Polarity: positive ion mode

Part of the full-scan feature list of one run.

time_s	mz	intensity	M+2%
258	529.041	3.4e1	-
258	945.658	2.9e1	-
258	636.245	8.0e1	-
259	279.171	5.1e1	-
260	694.102	1.6e1	-
261	737.155	7.6e1	-
261	579.175	5.4e1	-
261	111.019	3.8e1	-
261	816.243	1.7e1	-
262	612.160	2.1e1	-
262	581.171	1.7e1	-
262	239.129	3.7e1	-
262	742.198	3.7e1	-
263	518.221	5.6e1	-
263	411.070	2.5e1	-
263	197.083	7.7e1	-
263	536.232	7.3e1	-
263	105.033	7.2e1	-
263	780.193	5.0e1	-
263	799.152	3.8e1	-
263	355.098	3.6e1	-
263	147.048	2.8e1	-
263	813.126	2.2e1	-
264	756.201	7.9e1	-
264	755.187	6.0e1	-
264	406.055	2.2e1	-
264	664.075	3.2e1	-
264	665.086	2.6e1	-
264	316.224	2.0e1	-
265	791.198	6.8e1	-
265	1412.396	6.6e1	-
265	841.132	6.5e1	-
265	809.195	7.0e1	-
265	1302.260	6.6e1	-
265	841.121	6.5e1	-
265	373.247	4.6e1	-
265	785.194	3.9e1	-
265	1305.287	2.1e1	-
265	683.101	1.9e1	-
265	1273.316	1.9e1	-
266	801.193	6.0e1	-
266	786.198	4.1e1	-
266	840.130	3.8e1	-
266	657.157	2.4e1	-
268	804.097	3.1e1	-
268	209.080	3.0e1	-
269	736.747	6.7e1	-
269	581.172	3.2e1	-
269	177.060	1.7e1	-
269	737.409	5.0e1	-
269	419.149	3.2e1	-
269	141.960	3.0e1	-
269	401.143	1.9e1	-
270	737.419	3.6e1	-
270	536.222	5.4e1	-
270	593.153	5.1e1	-
270	803.238	2.0e1	-
271	113.965	5.2e1	-
271	374.231	5.1e1	-
271	403.158	3.3e1	-
271	514.899	2.1e1	-
272	577.153	7.4e1	-
272	777.092	3.4e1	-
272	201.124	2.5e1	-
272	309.061	5.6e1	-
272	566.160	3.0e1	-
272	358.314	1.8e1	-
273	147.046	2.3e1	-
273	627.181	2.2e1	-
273	177.055	1.8e1	-
274	480.229	5.5e1	-
274	497.221	3.3e1	-
274	415.105	2.1e1	-
274	597.171	3.0e1	-
274	759.210	2.6e1	-
274	112.015	1.6e1	-
276	302.207	4.7e1	-
276	788.201	4.3e1	-
276	611.165	4.8e1	-
276	186.961	3.8e1	-
276	141.962	3.2e1	-
276	789.219	2.4e1	-
277	363.148	4.1e1	-
277	163.134	3.7e1	-
278	767.168	4.1e1	-
278	671.198	3.1e1	-
279	559.171	6.0e1	-
279	409.112	3.5e1	-
279	578.173	5.0e1	-
279	677.219	2.0e1	-
280	539.224	5.4e1	-
280	137.062	4.2e1	-
280	609.187	7.4e1	-
280	579.186	2.5e1	-
280	823.243	1.7e1	-
281	423.127	4.1e1	-
281	332.025	3.6e1	-
281	318.183	2.4e1	-
282	545.204	7.6e1	-
282	289.987	3.7e1	-
282	375.009	3.4e1	-
282	313.146	4.3e1	-
282	851.255	3.3e1	-
283	735.889	1.6e1	-
285	698.720	2.4e1	-
285	111.984	2.3e1	-
285	699.063	1.9e1	-
285	438.005	1.9e1	-
286	626.299	5.6e1	-
286	802.247	5.2e1	-
287	186.957	4.1e1	-
288	707.208	1.8e1	-
288	706.323	1.7e1	-
288	578.161	6.0e1	-
288	411.203	2.1e1	-
288	597.165	1.9e1	-
289	677.206	5.5e1	-
289	112.016	1.7e1	-
289	624.276	5.2e1	-
289	503.188	2.9e1	-
290	207.062	3.2e1	-
290	758.357	2.2e1	-
290	375.006	7.7e1	-
290	303.051	3.2e1	-
291	854.142	6.1e1	-
291	177.055	7.3e1	-
291	815.201	3.8e1	-
291	679.104	2.5e1	-
292	1571.432	6.6e1	-
292	1511.413	6.4e1	-
292	795.135	6.0e1	-
292	1625.373	4.3e1	-
292	195.065	3.1e1	-
292	1513.427	2.6e1	-
292	1265.375	2.6e1	-
292	1564.370	7.3e1	-
292	1512.393	5.2e1	-
292	782.667	3.7e1	-
292	1563.396	3.3e1	-
293	797.675	5.2e1	-
293	798.162	5.2e1	-
293	827.143	4.6e1	-
293	649.082	4.5e1	-
293	809.148	2.7e1	-
293	414.065	2.3e1	-
293	431.193	1.8e1	-
293	648.076	3.9e1	-
293	786.193	2.4e1	-
294	770.210	6.9e1	-
294	625.180	5.0e1	-
294	141.961	3.1e1	-
294	467.245	2.3e1	-
295	441.170	5.2e1	-
295	525.141	2.0e1	-
295	301.074	6.8e1	-
295	463.125	4.8e1	-
295	597.289	2.9e1	-
296	596.278	5.2e1	-
296	851.260	4.7e1	-
296	366.203	3.2e1	-
296	706.301	2.4e1	-
296	433.078	7.7e1	-
296	389.143	3.3e1	-
296	852.276	2.1e1	-
297	225.078	4.9e1	-
297	420.017	1.6e1	-
298	495.128	5.6e1	-
298	581.151	5.0e1	-
298	519.244	4.8e1	-
298	356.116	2.1e1	-
298	355.122	7.7e1	-
298	182.191	7.3e1	-
298	496.140	1.7e1	-
299	565.162	3.0e1	-
299	343.111	1.6e1	-
299	700.192	4.3e1	-
299	673.204	3.3e1	-
300	285.170	7.6e1	-
300	803.207	3.0e1	-
300	112.016	2.3e1	-
301	515.185	4.7e1	-
301	169.980	1.9e1	-
302	569.815	7.8e1	-
302	570.309	4.3e1	-
302	738.108	3.6e1	-
302	661.180	6.1e1	-
303	111.986	2.4e1	-
303	589.185	4.8e1	-
304	596.285	6.1e1	-
304	589.194	5.4e1	-
304	596.170	4.9e1	-
304	311.128	2.6e1	-
305	599.136	4.8e1	-
306	163.064	3.1e1	-
306	442.231	5.0e1	-
306	603.208	2.3e1	-
306	145.047	2.2e1	-
307	307.100	4.2e1	-
307	463.160	3.8e1	-
307	479.120	2.9e1	-
307	177.055	2.5e1	-
307	351.071	7.6e1	-
307	763.191	4.1e1	-
308	553.268	3.2e1	-
308	788.225	3.1e1	-
308	917.275	1.8e1	-
309	787.211	7.0e1	-
310	393.207	6.4e1	-
310	519.248	5.8e1	-
311	336.182	6.4e1	-
311	141.960	3.2e1	-
311	595.272	2.5e1	-
311	154.993	2.0e1	-
311	336.191	6.9e1	-
311	578.145	1.6e1	-
312	128.953	4.8e1	-
312	503.188	6.2e1	-
313	449.111	1.9e1	-
314	393.194	5.7e1	-
314	209.156	5.6e1	-
314	401.163	6.6e1	-
314	802.252	4.7e1	-
314	263.972	4.5e1	-
314	123.046	3.5e1	-
314	817.225	3.4e1	-
314	105.033	3.2e1	-
314	191.144	3.1e1	-
314	261.034	1.7e1	-
314	744.261	1.7e1	-
315	761.272	4.8e1	-
315	550.242	3.2e1	-
315	777.264	3.2e1	-
316	891.193	6.9e1	-
316	149.027	3.6e1	-
317	1351.329	4.7e1	-
317	590.087	2.8e1	-
317	831.191	1.9e1	-
317	633.095	3.0e1	-
317	772.231	2.6e1	-
317	593.072	2.6e1	-
318	1530.325	7.0e1	-
318	1532.331	3.8e1	-
318	130.970	3.8e1	-
318	1007.248	7.6e1	-
318	592.056	7.2e1	-
318	525.129	4.4e1	-
318	469.044	3.7e1	-
318	713.243	3.6e1	-
318	1477.398	3.4e1	-
318	493.795	3.0e1	-
318	330.078	2.6e1	-
318	546.049	2.1e1	-
319	757.202	5.1e1	-
319	509.127	3.3e1	-
319	1009.219	2.9e1	-
319	999.240	2.5e1	-
319	955.262	7.1e1	-
319	689.204	5.4e1	-
320	215.186	4.6e1	-
320	565.172	3.9e1	-
321	469.054	2.9e1	-
321	801.225	2.1e1	-
321	133.102	5.6e1	-
321	191.144	5.0e1	-
321	993.288	3.2e1	-
321	416.259	1.9e1	-
322	149.134	3.6e1	-
322	159.120	2.3e1	-
322	465.228	1.9e1	-
323	757.184	1.8e1	-
323	331.082	4.0e1	-
324	836.276	2.6e1	-
324	817.220	2.3e1	-
324	285.175	2.2e1	-
325	520.231	5.9e1	-
325	867.289	3.2e1	-
326	128.952	6.0e1	-
326	721.067	3.5e1	-
326	111.986	2.1e1	-
326	565.167	2.0e1	-
327	695.218	1.6e1	-
328	283.157	3.6e1	-
328	492.135	2.6e1	-
329	741.206	4.2e1	-
329	419.147	1.6e1	-
329	712.211	2.0e1	-
329	717.229	1.8e1	-
330	829.228	2.7e1	-
331	772.216	3.7e1	-
331	680.200	2.5e1	-
331	817.253	1.9e1	-
332	491.123	5.9e1	-
332	516.155	5.7e1	-
332	653.190	3.1e1	-
332	964.283	1.9e1	-
332	754.251	5.7e1	-
332	649.263	3.5e1	-
332	823.236	2.3e1	-
333	141.962	3.3e1	-
333	715.195	6.0e1	-
333	609.262	2.0e1	-
334	835.264	7.2e1	-
334	802.231	6.4e1	-
334	695.218	2.0e1	-
334	285.172	4.3e1	-
334	433.237	4.1e1	-
334	595.305	3.4e1	-
335	511.190	2.7e1	-
337	431.170	2.8e1	-
337	743.235	2.8e1	-
338	715.204	2.6e1	-
338	468.237	7.3e1	-
338	681.184	2.0e1	-
338	787.239	1.6e1	-
339	493.143	6.2e1	-
339	429.126	3.8e1	-
339	111.983	2.2e1	-
340	770.194	3.2e1	-
341	769.210	4.9e1	-
341	743.250	4.7e1	-
341	568.170	5.5e1	-
341	141.959	3.4e1	-
342	740.207	4.1e1	-
342	186.960	3.8e1	-
342	815.213	1.6e1	-
342	423.177	1.9e1	-
343	493.138	7.7e1	-
343	774.272	5.9e1	-
343	788.131	2.5e1	-
343	695.236	2.1e1	-
343	169.983	2.0e1	-
345	229.146	1.7e1	-
347	1209.888	3.0e1	-
348	1434.133	1.7e1	-
349	741.225	1.7e1	-
350	719.240	1.9e1	-
350	219.105	5.2e1	-
350	817.234	2.4e1	-
352	141.961	4.9e1	-
353	1310.463	3.4e1	-
353	213.148	2.8e1	-
353	493.142	2.2e1	-
353	775.217	7.0e1	-
353	237.962	5.7e1	-
353	827.273	2.0e1	-
353	250.987	1.8e1	-
354	139.038	7.5e1	-
354	233.992	3.1e1	-
354	121.030	2.5e1	-
355	829.278	1.6e1	-
356	689.207	6.7e1	-
356	527.162	5.6e1	-
356	703.269	2.4e1	-
356	719.632	1.8e1	-
356	358.146	5.4e1	-
356	111.982	1.8e1	-
357	340.129	3.2e1	-
358	717.202	4.6e1	-
358	690.215	2.3e1	-
358	655.212	1.8e1	-
359	687.199	6.9e1	-
359	745.208	4.6e1	-
359	688.188	2.8e1	-
359	741.195	2.7e1	-
359	186.957	3.2e1	-
359	570.346	2.2e1	-
360	193.123	5.8e1	-
360	251.127	2.7e1	-
362	653.154	2.7e1	-
363	186.961	3.7e1	-
363	599.125	3.1e1	-
363	632.172	2.5e1	-
363	697.191	1.7e1	-
364	353.090	4.3e1	-
365	827.276	3.5e1	-
365	479.136	1.7e1	-
365	331.087	5.0e1	-
365	527.156	4.5e1	-
365	493.153	1.7e1	-
366	527.164	6.3e1	-
366	111.984	2.6e1	-
367	515.128	3.3e1	-
367	570.349	2.5e1	-
368	629.135	7.5e1	-
368	509.142	2.0e1	-
368	169.979	1.9e1	-
369	115.966	1.8e1	-
369	715.195	1.7e1	-
369	193.123	2.0e1	-
370	283.151	3.1e1	-
372	141.961	4.5e1	-
373	801.241	3.2e1	-
373	177.055	1.6e1	-
374	342.315	6.3e1	-
374	659.195	4.6e1	-
374	227.026	1.9e1	-
375	557.171	6.3e1	-
376	711.182	2.9e1	-
377	141.959	3.5e1	-
377	110.018	2.3e1	-
